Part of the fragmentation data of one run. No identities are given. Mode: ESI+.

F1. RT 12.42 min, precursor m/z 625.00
**s 50-100%** 550.629
**m 10-50%** 612.413, 551.633, 471.237
**w 0-10%** 613.417, 612.915, 552.636, 550.867, 472.240, 279.094

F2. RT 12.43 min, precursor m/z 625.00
**s 50-100%** 550.629
**m 10-50%** 612.915, 612.412, 551.632, 471.236
**w 0-10%** 613.416, 552.634, 550.866, 472.240, 256.263

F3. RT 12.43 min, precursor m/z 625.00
**s 50-100%** 550.629
**m 10-50%** 612.914, 612.413, 551.632, 471.237, 256.264
**w 0-10%** 613.416, 552.635, 550.866, 472.240

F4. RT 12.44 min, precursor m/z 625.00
**s 50-100%** 550.629
**m 10-50%** 612.915, 612.413, 551.632, 471.236, 256.264
**w 0-10%** 613.416, 552.635, 279.094, 257.267

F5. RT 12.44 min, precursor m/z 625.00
**s 50-100%** 550.629
**m 10-50%** 612.915, 612.413, 551.632, 256.264
**w 0-10%** 613.417, 575.378, 552.634, 471.238, 257.268

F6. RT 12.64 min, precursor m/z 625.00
**s 50-100%** 338.342, 256.264
**m 10-50%** 371.101, 355.070, 339.345, 279.094, 266.999, 257.267, 201.046, 117.091

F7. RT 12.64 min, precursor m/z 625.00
**s 50-100%** 355.069, 338.342, 256.263
**m 10-50%** 371.101, 356.070, 279.093, 266.999, 207.032, 201.046, 117.091

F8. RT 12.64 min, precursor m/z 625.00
**s 50-100%** 371.101, 355.069
**m 10-50%** 356.071, 338.342, 279.093, 266.999, 256.263, 207.033, 201.046, 117.091

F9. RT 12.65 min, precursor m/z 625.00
**s 50-100%** 371.102, 355.070, 279.094, 201.047
**m 10-50%** 550.630, 543.425, 267.000, 207.033, 117.091, 100.076

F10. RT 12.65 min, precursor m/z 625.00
**s 50-100%** 355.070, 279.094, 201.047
**m 10-50%** 604.397, 550.628, 543.424, 371.101, 267.000, 175.133, 117.091

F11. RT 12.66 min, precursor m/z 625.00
**s 50-100%** 604.399, 543.423, 446.362, 355.070, 338.343, 279.094, 201.047, 175.133, 117.091, 100.076

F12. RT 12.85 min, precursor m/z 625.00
**s 50-100%** 620.911, 620.409
**m 10-50%** 621.413, 598.898, 598.396, 455.369, 312.326, 279.093, 201.047, 133.086

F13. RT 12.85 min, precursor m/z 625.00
**s 50-100%** 620.912, 620.410
**m 10-50%** 621.414, 598.898, 598.397, 312.326, 279.094, 201.047, 133.086
**w 0-10%** 270.279

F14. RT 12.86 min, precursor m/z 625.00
**s 50-100%** 620.911, 620.409
**m 10-50%** 621.413, 598.898, 598.396
**w 0-10%** 599.400, 279.093, 270.280, 201.047, 133.086

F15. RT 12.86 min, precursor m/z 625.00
**s 50-100%** 620.911, 620.409
**m 10-50%** 621.413, 598.899, 598.397
**w 0-10%** 599.400, 279.094, 270.280, 201.046, 133.086

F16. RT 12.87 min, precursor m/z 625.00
**s 50-100%** 620.910, 620.409
**m 10-50%** 621.413, 599.400, 598.898, 598.396, 576.383
**w 0-10%** 279.093, 270.279, 201.046

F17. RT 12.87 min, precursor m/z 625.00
**s 50-100%** 620.911, 620.409, 598.396
**m 10-50%** 621.413, 599.400, 598.898, 576.885, 576.384
**w 0-10%** 270.279, 201.047

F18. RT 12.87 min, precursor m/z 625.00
**s 50-100%** 620.910, 620.409, 598.898, 598.396
**m 10-50%** 621.413, 599.400, 576.885, 576.383
**w 0-10%** 279.093, 201.046

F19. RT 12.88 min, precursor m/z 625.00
**s 50-100%** 620.409, 598.898, 598.397
**m 10-50%** 621.413, 620.912, 599.401, 577.387, 576.885, 576.384
**w 0-10%** 201.047

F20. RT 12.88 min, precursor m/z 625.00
**s 50-100%** 598.899, 598.396, 576.384
**m 10-50%** 621.414, 620.911, 620.410, 599.401, 577.387, 576.885, 554.371

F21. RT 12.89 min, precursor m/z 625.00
**s 50-100%** 598.899, 598.397, 576.885, 576.384
**m 10-50%** 620.912, 620.410, 599.402, 577.387, 554.873, 554.371

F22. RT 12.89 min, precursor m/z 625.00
**s 50-100%** 598.396, 576.885, 576.383
**m 10-50%** 620.409, 599.401, 598.898, 577.386, 554.872, 554.370, 201.047

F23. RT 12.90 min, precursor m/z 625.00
**s 50-100%** 598.396, 576.885, 576.383, 554.371
**m 10-50%** 599.400, 598.898, 577.386, 554.872, 279.094, 201.047

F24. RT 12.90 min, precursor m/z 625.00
**s 50-100%** 576.885, 576.383, 554.370
**m 10-50%** 598.898, 598.396, 577.387, 555.373, 554.872, 532.357, 201.046

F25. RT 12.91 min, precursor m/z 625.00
**s 50-100%** 576.885, 576.383, 554.872, 554.370
**m 10-50%** 598.396, 577.387, 555.374, 532.859, 532.358, 279.093

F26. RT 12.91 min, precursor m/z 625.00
**s 50-100%** 576.383, 554.872, 554.370
**m 10-50%** 577.386, 576.885, 555.373, 532.859, 532.358, 279.094, 201.046

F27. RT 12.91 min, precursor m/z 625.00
**s 50-100%** 554.872, 554.371, 532.357
**m 10-50%** 576.885, 576.383, 555.374, 533.361, 532.859, 279.093, 201.047

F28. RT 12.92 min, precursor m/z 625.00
**s 50-100%** 554.872, 554.370, 532.358
**m 10-50%** 576.384, 555.374, 533.360, 532.859, 510.344, 279.094, 201.046

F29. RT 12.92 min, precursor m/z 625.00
**s 50-100%** 554.370, 532.859, 532.358
**m 10-50%** 576.383, 554.872, 533.360, 510.846, 510.344, 279.094, 201.046

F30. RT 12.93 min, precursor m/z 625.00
**s 50-100%** 532.860, 532.358
**m 10-50%** 554.872, 554.371, 533.361, 510.847, 510.345, 279.094, 201.047, 117.091

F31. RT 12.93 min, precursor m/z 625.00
**s 50-100%** 532.859, 532.358, 510.345
**m 10-50%** 554.873, 554.371, 533.361, 510.846, 279.094, 201.047, 100.076

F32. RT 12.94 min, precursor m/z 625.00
**s 50-100%** 532.859, 532.358, 510.846, 510.344
**m 10-50%** 488.333, 427.357, 279.093, 270.279, 201.047, 117.092

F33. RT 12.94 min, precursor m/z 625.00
**s 50-100%** 532.357, 510.847, 510.345, 270.279
**m 10-50%** 532.858, 488.332, 427.356, 352.358, 279.093, 201.046

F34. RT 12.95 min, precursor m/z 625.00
**s 50-100%** 510.846, 510.344, 488.331, 352.357, 270.279
**m 10-50%** 532.357, 488.833, 427.357, 279.093, 201.046

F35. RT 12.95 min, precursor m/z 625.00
**s 50-100%** 510.344, 352.357, 270.279
**m 10-50%** 510.846, 488.832, 488.332, 427.357, 279.093, 201.047, 100.076

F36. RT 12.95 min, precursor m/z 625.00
**s 50-100%** 352.358, 270.279
**m 10-50%** 510.345, 488.833, 488.332, 427.357, 353.361, 279.094, 271.282, 201.047

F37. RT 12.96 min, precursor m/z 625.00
**s 50-100%** 352.357, 270.279
**m 10-50%** 510.343, 488.833, 488.332, 427.357, 353.361, 279.093, 271.283, 201.047

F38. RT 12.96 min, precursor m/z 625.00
**s 50-100%** 352.357, 270.280
**m 10-50%** 488.833, 488.331, 466.319, 353.361, 279.093, 271.283, 201.046, 100.076

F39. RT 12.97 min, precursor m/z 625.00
**s 50-100%** 352.358, 279.093, 270.279
**m 10-50%** 488.332, 466.318, 413.324, 201.047, 133.087, 117.091, 100.076

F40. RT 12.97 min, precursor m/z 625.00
**s 50-100%** 466.319, 352.358, 279.094, 270.280, 201.047
**m 10-50%** 488.333, 413.323, 133.087, 117.092, 100.076

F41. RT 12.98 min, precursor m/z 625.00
**s 50-100%** 466.318, 279.094, 270.280, 201.046, 100.076
**m 10-50%** 443.334, 413.323, 352.358, 133.086, 117.091

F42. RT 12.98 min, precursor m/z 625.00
**s 50-100%** 279.093, 201.047, 100.076
**m 10-50%** 596.396, 574.388, 466.318, 443.333, 413.323, 133.086, 117.092

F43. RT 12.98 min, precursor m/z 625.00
**s 50-100%** 574.387, 279.093, 201.046, 100.076
**m 10-50%** 596.396, 574.888, 443.334, 175.134, 133.087, 117.091

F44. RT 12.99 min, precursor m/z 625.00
**s 50-100%** 574.388, 279.094, 201.047, 100.076
**m 10-50%** 601.467, 574.888, 443.334, 133.086, 124.087, 117.091

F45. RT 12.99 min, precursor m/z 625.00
**s 50-100%** 574.388, 279.094, 201.047, 100.076
**m 10-50%** 575.398, 574.888, 443.333, 175.133, 133.086, 117.091

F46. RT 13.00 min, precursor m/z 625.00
**s 50-100%** 574.387, 279.094, 201.046, 100.076
**m 10-50%** 575.393, 574.890, 443.332, 133.086, 124.087, 117.091

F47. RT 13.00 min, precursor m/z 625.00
**s 50-100%** 574.386, 279.093, 201.047, 133.087, 100.076
**m 10-50%** 580.455, 575.396, 574.888, 443.334, 117.091

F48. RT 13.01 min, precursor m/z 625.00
**s 50-100%** 574.385, 279.094, 201.047, 100.076
**m 10-50%** 580.455, 575.394, 574.887, 443.333, 133.086, 117.091

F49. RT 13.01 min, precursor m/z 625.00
**s 50-100%** 580.454, 574.385, 279.094, 201.047, 100.076
**m 10-50%** 575.392, 574.888, 177.113, 133.087, 117.091

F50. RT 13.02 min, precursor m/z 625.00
**s 50-100%** 580.455, 574.386, 279.094, 201.047
**m 10-50%** 575.392, 574.887, 250.178, 133.086, 117.091, 100.076

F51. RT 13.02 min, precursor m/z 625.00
**s 50-100%** 580.455, 574.888, 574.387, 279.094, 201.047, 100.076
**m 10-50%** 575.400, 443.336, 250.179, 133.087

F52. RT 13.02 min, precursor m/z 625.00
**s 50-100%** 580.454, 574.386, 279.094, 201.047, 100.076
**m 10-50%** 575.396, 574.887, 540.462, 250.178, 133.086

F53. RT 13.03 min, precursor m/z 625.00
**s 50-100%** 580.454, 574.386, 279.094, 201.046
**m 10-50%** 581.458, 574.888, 540.462, 250.178, 133.086, 100.076

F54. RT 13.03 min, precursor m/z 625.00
**s 50-100%** 580.454, 574.386, 279.094, 201.047
**m 10-50%** 581.458, 575.396, 574.888, 540.461, 133.086, 100.076

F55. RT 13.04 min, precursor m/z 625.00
**s 50-100%** 580.455, 574.387, 279.094, 201.047
**m 10-50%** 581.458, 575.395, 574.888, 540.462, 133.086, 100.076

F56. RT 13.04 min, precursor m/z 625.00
**s 50-100%** 580.455, 574.385, 279.093, 201.047
**m 10-50%** 581.459, 574.890, 540.462, 133.086, 117.091, 100.076

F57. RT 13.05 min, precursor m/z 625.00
**s 50-100%** 580.456, 574.388, 279.094, 201.047
**m 10-50%** 601.465, 581.458, 575.396, 574.889, 133.086, 100.076

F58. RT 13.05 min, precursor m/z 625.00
**s 50-100%** 601.466, 580.455, 574.385, 279.093, 201.047, 100.076
**m 10-50%** 602.469, 581.458, 574.888, 133.086

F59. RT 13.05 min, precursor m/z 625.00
**s 50-100%** 601.466, 580.456, 279.093, 201.047
**m 10-50%** 602.469, 574.386, 557.439, 133.086, 117.092, 100.076

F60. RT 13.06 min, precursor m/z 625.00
**s 50-100%** 601.465
**m 10-50%** 602.469, 580.456, 574.387, 557.439, 279.094, 201.047, 133.086, 117.091, 100.076

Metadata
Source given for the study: cover crops
Run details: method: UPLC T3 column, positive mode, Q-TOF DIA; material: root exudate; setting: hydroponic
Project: CoverCrop RootExudates LCMS/MS DIA
Repository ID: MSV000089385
